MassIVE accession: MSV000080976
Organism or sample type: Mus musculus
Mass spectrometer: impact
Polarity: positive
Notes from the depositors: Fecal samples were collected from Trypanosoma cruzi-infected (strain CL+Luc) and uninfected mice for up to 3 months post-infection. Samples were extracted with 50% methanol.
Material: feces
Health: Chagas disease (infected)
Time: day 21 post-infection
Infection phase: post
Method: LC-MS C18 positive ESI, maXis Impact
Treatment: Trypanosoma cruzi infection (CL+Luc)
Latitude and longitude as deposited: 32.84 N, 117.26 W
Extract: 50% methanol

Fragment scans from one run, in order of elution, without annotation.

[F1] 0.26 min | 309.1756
#1 84.0866 <100%>
#2 86.1018 <24%>
#3 128.0745 <35%>
#4 130.0903 <39%>
#5 168.1062 <23%>
#6 212.1317 <41%>
#7 225.1266 <28%>
#8 256.1217 <25%>
#9 273.1477 <25%>
#10 274.1313 <33%>

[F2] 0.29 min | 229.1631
#1 70.0713 <16%>
#2 96.0862 <6%>
#3 100.0813 <18%>
#4 114.0608 <8%>
#5 114.0968 <8%>
#6 116.0750 <4%>
#7 124.0809 <5%>
#8 142.0908 <100%>
#9 143.0952 <4%>
#10 229.1592 <88%>

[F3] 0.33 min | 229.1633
#1 70.0718 <16%>
#2 84.9655 <9%>
#3 96.0858 <6%>
#4 100.0813 <29%>
#5 114.0598 <12%>
#6 114.0956 <8%>
#7 142.0909 <100%>
#8 143.0951 <6%>
#9 162.9979 <16%>
#10 190.9935 <7%>

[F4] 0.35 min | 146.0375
#1 84.0496 <32%>
#2 84.0862 <100%>
#3 84.9646 <10%>
#4 86.0661 <4%>
#5 86.9965 <7%>
#6 88.9967 <17%>
#7 105.0073 <9%>
#8 107.0057 <9%>
#9 137.0358 <4%>

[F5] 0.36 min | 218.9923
#1 84.9651 <50%>
#2 101.0137 <20%>
#3 119.0236 <26%>
#4 126.9783 <20%>
#5 144.9862 <25%>
#6 147.0183 <17%>
#7 162.9975 <100%>
#8 163.9987 <17%>
#9 164.9978 <27%>
#10 190.9929 <40%>

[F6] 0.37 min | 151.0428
#1 68.9881 <26%>
#2 82.0190 <14%>
#3 86.9981 <96%>
#4 96.9931 <17%>
#5 100.0295 <17%>
#6 105.0080 <100%>
#7 110.0134 <15%>
#8 123.0176 <44%>
#9 128.0238 <43%>
#10 146.0336 <26%>

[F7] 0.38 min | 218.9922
#1 84.9649 <50%>
#2 119.0233 <26%>
#3 126.9762 <21%>
#4 144.9881 <23%>
#5 147.0193 <20%>
#6 162.9977 <100%>
#7 164.9964 <34%>
#8 172.9819 <19%>
#9 189.0403 <21%>
#10 190.9929 <34%>

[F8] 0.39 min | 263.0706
#1 119.0232 <21%>
#2 129.0075 <22%>
#3 147.0184 <40%>
#4 162.9983 <43%>
#5 172.9824 <27%>
#6 173.0329 <29%>
#7 190.9932 <100%>
#8 192.9915 <22%>
#9 206.9708 <22%>
#10 218.9870 <50%>

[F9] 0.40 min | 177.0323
#1 70.0713 <25%>
#2 84.9652 <100%>
#3 86.9976 <31%>
#4 102.9742 <20%>
#5 103.0288 <13%>
#6 105.0082 <28%>
#7 113.0149 <28%>
#8 123.0194 <18%>
#9 131.0235 <63%>
#10 149.0323 <40%>

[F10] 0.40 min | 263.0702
#1 119.0238 <34%>
#2 129.0082 <33%>
#3 147.0181 <53%>
#4 155.0225 <25%>
#5 162.9985 <28%>
#6 172.9828 <32%>
#7 173.0340 <35%>
#8 190.9923 <100%>
#9 192.9902 <27%>
#10 218.9885 <37%>

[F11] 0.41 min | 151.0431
#1 68.9882 <25%>
#2 86.9975 <97%>
#3 87.9988 <19%>
#4 96.9931 <19%>
#5 100.0286 <21%>
#6 105.0080 <100%>
#7 110.0141 <23%>
#8 123.0183 <46%>
#9 128.0235 <51%>
#10 146.0344 <26%>

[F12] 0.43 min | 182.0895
#1 91.0600 <100%>
#2 95.0547 <40%>
#3 105.0498 <19%>
#4 107.0537 <20%>
#5 119.0542 <84%>
#6 123.0484 <49%>
#7 131.0227 <13%>
#8 136.0797 <80%>
#9 149.0331 <14%>
#10 154.9903 <10%>
